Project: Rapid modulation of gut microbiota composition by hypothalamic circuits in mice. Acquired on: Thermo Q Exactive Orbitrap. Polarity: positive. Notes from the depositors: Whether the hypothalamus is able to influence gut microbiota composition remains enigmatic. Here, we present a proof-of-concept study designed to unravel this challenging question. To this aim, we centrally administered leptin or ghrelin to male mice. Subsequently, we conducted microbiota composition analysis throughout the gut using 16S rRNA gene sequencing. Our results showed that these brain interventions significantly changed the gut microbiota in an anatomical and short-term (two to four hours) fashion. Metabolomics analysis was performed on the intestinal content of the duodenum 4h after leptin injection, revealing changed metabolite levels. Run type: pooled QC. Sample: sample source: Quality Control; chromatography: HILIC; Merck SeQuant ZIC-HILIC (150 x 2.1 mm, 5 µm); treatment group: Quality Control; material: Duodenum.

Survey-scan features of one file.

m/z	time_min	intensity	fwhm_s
477.282	9.45	6.3e5	13
304.186	9.45	6.0e5	36
176.164	9.45	6.0e5	13
271.140	9.45	5.6e5	13
434.206	9.45	5.2e5	10
150.112	9.45	1.9e5	13
186.112	9.45	1.5e5	22
81.047	9.45	1.5e5	45
442.265	9.45	1.2e5	32
133.108	9.45	6.2e4	23
306.279	9.45	3.7e4	19
72.081	9.51	8.4e5	29
377.185	9.51	8.0e5	13
128.082	9.51	3.3e5	16
446.260	9.51	2.8e5	26
330.202	9.51	2.5e5	29
461.260	9.51	2.1e5	29
87.044	9.51	2.0e5	13
346.197	9.51	1.8e5	16
111.055	9.51	1.6e5	42
130.061	9.51	1.4e5	42
391.198	9.51	1.2e5	16
143.081	9.51	9.8e4	36
168.123	9.51	8.3e4	36
171.113	9.51	5.6e4	16
100.112	9.51	5.5e4	32
181.988	9.51	4.3e4	26
182.985	9.56	7.5e5	61
456.281	9.56	6.7e5	13
108.068	9.56	6.0e5	104
295.128	9.56	5.9e5	26
215.139	9.56	5.6e5	29
423.260	9.56	4.7e5	26
332.181	9.56	3.8e5	36
373.244	9.56	3.2e5	10
397.244	9.56	3.2e5	19
599.389	9.56	2.4e5	16
543.313	9.56	2.0e5	13
197.001	9.56	1.3e5	36
190.107	9.56	9.7e4	23
174.112	9.56	8.3e4	36
102.128	9.56	6.5e4	39
144.982	9.61	1.3e6	71
123.103	9.61	6.9e5	10
136.043	9.61	5.6e5	13
357.213	9.61	4.8e5	36
159.113	9.61	4.5e5	13
380.229	9.61	2.8e5	13
403.218	9.61	2.7e5	13
416.250	9.61	2.7e5	19
533.272	9.61	2.6e5	16
96.081	9.61	2.5e5	13
382.197	9.61	2.1e5	16
462.236	9.61	2.0e5	23
396.224	9.61	1.9e5	16
760.578	9.61	1.9e5	16
125.106	9.61	1.9e5	10
447.223	9.61	1.8e5	23
81.042	9.61	1.6e5	74
521.512	9.61	1.5e5	36
338.171	9.61	1.4e5	16
142.086	9.61	1.3e5	19
432.280	9.61	1.2e5	84
83.049	9.61	9.6e4	23
409.207	9.61	9.0e4	16
117.074	9.61	8.7e4	29
110.060	9.61	8.6e4	23
354.336	9.61	7.6e4	65
174.128	9.61	7.3e4	59
613.354	9.61	6.6e4	19
118.090	9.67	1.4e6	16
147.076	9.67	1.4e6	13
119.083	9.67	1.2e6	13
387.223	9.67	1.1e6	16
76.075	9.67	9.5e5	13
247.129	9.67	4.5e5	19
164.128	9.67	3.9e5	13
405.234	9.67	3.1e5	10
644.360	9.67	2.2e5	16
318.166	9.67	2.0e5	16
388.253	9.67	1.4e5	72
460.276	9.67	1.4e5	36
409.244	9.67	1.3e5	26
322.143	9.67	1.3e5	19
531.312	9.67	1.2e5	26
285.101	9.67	1.1e5	13
151.097	9.67	8.4e4	42
125.071	9.67	7.5e4	55
93.045	9.67	7.4e4	58
357.355	9.67	7.2e4	49
380.181	9.67	6.6e4	16
68.050	9.67	5.5e4	52
73.076	9.67	4.9e4	26
74.096	9.72	1.3e6	71
359.228	9.72	1.0e6	13
613.282	9.72	8.6e5	13
272.160	9.72	5.7e5	13
336.158	9.72	5.7e5	19
472.276	9.72	5.1e5	13
376.186	9.72	3.9e5	19
88.039	9.72	3.2e5	93
79.990	9.72	3.0e5	39
243.134	9.72	2.6e5	16
488.250	9.72	2.5e5	19
431.249	9.72	2.3e5	13
242.150	9.72	2.0e5	10
703.319	9.72	1.5e5	16
187.108	9.72	1.5e5	29
490.287	9.72	1.4e5	16
344.227	9.72	1.3e5	72
136.087	9.72	1.2e5	13
173.128	9.72	1.2e5	26
486.291	9.72	1.2e5	19
129.066	9.72	1.0e5	48
332.170	9.72	9.6e4	13
353.324	9.72	9.4e4	75
201.123	9.72	8.2e4	29
492.245	9.72	7.8e4	32
487.287	9.72	7.5e4	16
96.057	9.72	7.3e4	78
180.990	9.72	7.2e4	32
156.138	9.72	7.1e4	75
180.102	9.72	6.8e4	39
81.064	9.72	6.6e4	72
138.995	9.72	6.2e4	36
217.118	9.72	6.2e4	23
70.065	9.72	6.2e4	23
100.039	9.72	5.8e4	52
126.034	9.72	4.7e4	32
178.123	9.72	4.3e4	36
116.082	9.77	7.8e5	13
148.060	9.77	5.6e5	13
399.271	9.77	3.6e5	19
334.197	9.77	3.2e5	16
361.208	9.77	3.0e5	19
139.050	9.77	2.6e5	32
458.260	9.77	2.1e5	16
402.234	9.77	1.4e5	29
126.055	9.77	1.3e5	39
195.123	9.77	1.3e5	83
106.052	9.77	9.2e4	16
441.216	9.77	8.1e4	23
81.048	9.77	5.8e4	26
294.144	9.83	6.9e5	10
142.123	9.83	4.2e5	29
343.197	9.83	3.4e5	26
447.244	9.83	1.8e5	23
290.171	9.88	9.7e5	19
324.155	9.88	6.6e5	10
331.197	9.88	4.7e5	23
177.087	9.88	3.8e5	10
168.065	9.88	2.6e5	19
430.266	9.88	2.3e5	23
419.250	9.88	1.8e5	16
501.305	9.88	1.6e5	19
344.181	9.88	1.1e5	16
555.313	9.88	7.4e4	16
107.060	9.88	5.8e4	13
191.105	9.94	1.2e6	10
531.277	9.94	3.0e5	16
414.234	9.94	1.6e5	13
454.266	9.94	1.1e5	42
80.050	9.99	2.1e5	51
92.037	9.99	8.4e4	61
132.098	10.04	1.4e6	16
145.105	10.04	7.1e5	16
132.096	10.04	5.3e5	35
138.050	10.04	4.4e5	19
132.095	10.04	3.4e5	35
192.102	10.04	2.0e5	29
73.088	10.04	2.0e5	13
92.003	10.04	1.9e5	19
216.098	10.09	1.4e6	9
156.042	10.09	7.4e5	13
255.134	10.09	6.8e5	9
176.139	10.09	4.9e5	13
231.145	10.09	4.5e5	13
469.322	10.09	2.7e5	25
184.985	10.09	1.5e5	51
118.053	10.15	1.4e6	16
177.134	10.15	1.2e6	13
152.070	10.15	8.4e5	29
317.181	10.15	8.1e5	19
67.042	10.15	7.0e5	154
234.149	10.15	3.0e5	44
83.081	10.15	2.6e5	29
118.107	10.15	2.4e5	19
186.149	10.15	1.8e5	25
302.171	10.15	1.7e5	19
376.320	10.15	1.7e5	54
218.121	10.15	1.4e5	29
75.076	10.20	1.4e6	10
362.085	10.20	6.8e5	10
124.089	10.20	4.9e5	10
61.040	10.20	4.0e5	22
347.192	10.20	2.1e5	22
402.235	10.20	2.0e5	10
103.054	10.20	1.6e5	16
220.133	10.20	1.5e5	22
123.055	10.25	1.2e6	35
133.032	10.25	9.2e5	76
161.092	10.25	8.8e5	13
246.144	10.25	6.9e5	13
152.054	10.25	4.9e5	76
200.164	10.25	2.9e5	35
132.062	10.25	2.1e5	13
155.069	10.25	1.5e5	60
128.107	10.25	1.5e5	60
212.095	10.25	1.3e5	16
517.296	10.25	1.0e5	25
93.045	10.25	8.1e4	60
262.128	10.31	1.4e6	16
141.066	10.31	1.3e6	19
76.076	10.31	1.0e6	16
115.087	10.31	9.3e5	16
138.116	10.31	8.6e5	22
133.099	10.31	5.4e5	29
116.107	10.31	5.2e5	57
92.110	10.31	4.7e5	29
129.105	10.31	4.0e5	54
196.097	10.31	3.9e5	13
334.139	10.31	3.5e5	19
247.129	10.31	2.7e5	16
172.133	10.31	2.7e5	16
106.069	10.31	2.2e5	10
142.086	10.31	1.9e5	51
387.260	10.31	1.6e5	22
104.053	10.31	1.5e5	51
96.044	10.31	1.4e5	41
105.042	10.36	1.4e6	16
88.112	10.36	4.7e5	35
515.281	10.36	2.5e5	19
318.166	10.36	1.7e5	47
391.218	10.36	1.2e5	25
290.159	10.36	1.2e5	13
122.027	10.41	8.1e5	35
83.058	10.41	7.3e5	22
108.068	10.41	6.9e5	160
94.053	10.41	6.6e5	449
221.170	10.41	5.5e5	10
106.086	10.41	4.3e5	16
120.056	10.41	3.0e5	318
373.208	10.41	2.5e5	16
79.042	10.41	2.3e5	488
139.050	10.41	1.5e5	54
154.086	10.41	1.4e5	41
106.052	10.41	1.0e5	48
162.056	10.46	1.3e6	25
162.100	10.46	9.1e5	22
162.128	10.46	6.3e5	19
142.123	10.46	2.5e5	25
153.066	10.46	1.0e5	57
136.043	10.46	9.9e4	19
428.286	10.46	8.2e4	22
70.065	10.52	1.3e6	32
130.159	10.52	1.1e6	134
219.080	10.52	7.8e5	25
127.050	10.52	6.9e5	13
357.249	10.52	5.0e5	16
85.028	10.52	1.8e5	19
83.064	10.52	1.6e5	25
100.112	10.52	1.5e5	25
151.058	10.52	1.1e5	35
432.280	10.52	9.7e4	19
116.096	10.52	8.7e4	32
759.572	10.52	7.4e4	22
162.101	10.57	1.4e6	19
162.126	10.57	1.1e6	16
103.039	10.57	1.0e6	22
79.029	10.57	7.5e5	141
102.091	10.57	7.1e5	73
243.183	10.57	7.1e5	16
184.094	10.57	6.6e5	19
260.160	10.57	5.8e5	16
276.155	10.57	3.4e5	19
66.034	10.57	3.3e5	144
81.988	10.57	2.3e5	25
60.081	10.57	2.3e5	19
331.197	10.57	2.2e5	19
432.245	10.57	2.0e5	16
213.123	10.57	1.9e5	28
112.076	10.57	1.7e5	54
348.176	10.57	1.1e5	38
151.097	10.57	9.7e4	19
91.095	10.57	8.6e4	57
105.069	10.57	7.0e4	35
219.134	10.62	1.3e6	13
246.145	10.62	9.8e5	16
303.166	10.62	6.7e5	13
144.065	10.62	3.8e5	48
162.130	10.62	3.5e5	25
60.081	10.62	3.0e5	19
162.091	10.62	2.4e5	13
216.123	10.62	1.5e5	44
73.088	10.62	5.8e4	16
176.128	10.67	2.1e5	28
485.358	10.67	1.0e5	13
79.993	10.73	1.1e6	10
63.064	10.73	1.0e6	16
117.066	10.73	5.5e5	19
121.081	10.73	4.9e5	35
80.008	10.73	3.5e5	13
121.016	10.73	3.1e5	16
133.108	10.73	1.1e5	32
458.770	10.78	7.5e5	13
80.987	10.78	6.5e5	19
284.029	10.78	2.5e5	13
112.896	10.78	2.4e5	13
274.873	10.78	1.8e5	13
129.066	10.78	9.8e4	54
222.112	10.78	9.3e4	19
183.084	10.83	1.2e5	26
74.060	10.89	1.0e6	16
150.076	10.89	2.9e5	25
152.022	10.89	2.6e5	29
165.089	10.89	1.4e5	16
233.079	10.89	7.8e4	16
186.076	10.89	6.1e4	13
131.049	10.89	6.0e4	19
128.071	10.94	1.4e6	32
111.044	10.94	1.0e6	38
203.139	10.94	7.5e5	32
180.087	10.94	7.4e5	19
122.096	10.94	7.3e5	89
147.078	10.94	6.2e5	16
206.117	10.94	4.9e5	13
103.087	10.94	3.4e5	16
192.102	10.94	2.3e5	22
144.081	10.94	2.3e5	80
185.960	10.94	2.0e5	16
180.102	10.94	1.8e5	19
110.060	10.94	1.8e5	73
205.097	10.94	1.7e5	29
172.133	10.94	1.6e5	25
190.090	10.94	1.6e5	13
103.054	10.94	1.6e5	51
158.068	10.94	1.4e5	26
83.049	10.94	1.4e5	54
176.107	10.94	1.4e5	13
131.118	10.94	1.3e5	41
101.060	10.94	1.3e5	16
197.128	10.94	1.2e5	13
125.107	10.94	1.2e5	19
129.055	10.94	1.1e5	16
165.055	10.94	1.0e5	19
155.081	10.94	1.0e5	19
135.092	10.94	1.0e5	16
160.133	10.94	1.0e5	22
130.123	10.94	9.6e4	51
156.138	10.94	9.4e4	19
189.052	10.94	8.1e4	19
129.068	10.94	7.5e4	13
179.064	10.94	6.9e4	19
96.057	10.94	6.7e4	29
190.127	10.94	6.6e4	19
140.082	10.94	6.4e4	13
233.149	10.94	5.5e4	22
310.176	10.99	1.4e6	16
141.066	10.99	1.2e6	13
148.004	10.99	1.2e6	13
157.097	10.99	4.4e5	13
143.081	10.99	3.7e5	13
275.160	10.99	3.2e5	10
284.160	10.99	2.4e5	16
139.086	10.99	1.4e5	19
161.107	10.99	1.3e5	38
75.056	10.99	8.5e4	54
124.059	10.99	6.7e4	22
162.076	11.05	1.4e6	29
198.087	11.05	5.5e5	13
188.103	11.05	2.9e5	13
127.086	11.05	1.9e5	48
98.060	11.05	1.3e5	57
444.245	11.05	7.5e4	16
485.271	11.05	5.8e4	19
215.139	11.10	1.1e6	13
245.186	11.10	7.2e5	13
402.234	11.10	6.1e5	10
117.066	11.10	5.1e5	16
147.113	11.10	3.7e5	10
347.192	11.10	3.6e5	13
432.245	11.10	3.5e5	19
201.123	11.10	2.3e5	29
157.108	11.10	2.2e5	16
114.055	11.10	1.4e5	42
329.324	11.10	7.3e4	22
81.034	11.10	6.9e4	26
213.123	11.15	1.4e6	13
90.031	11.15	1.2e6	13
90.049	11.15	4.6e5	19
333.176	11.15	4.2e5	13
120.070	11.15	3.7e5	16
219.134	11.15	3.6e5	19
758.568	11.15	3.1e5	22
314.171	11.15	2.8e5	10
90.064	11.15	2.4e5	19
786.599	11.15	1.9e5	29
97.076	11.15	1.1e5	167
688.154	11.15	1.0e5	22
111.092	11.21	1.2e6	25
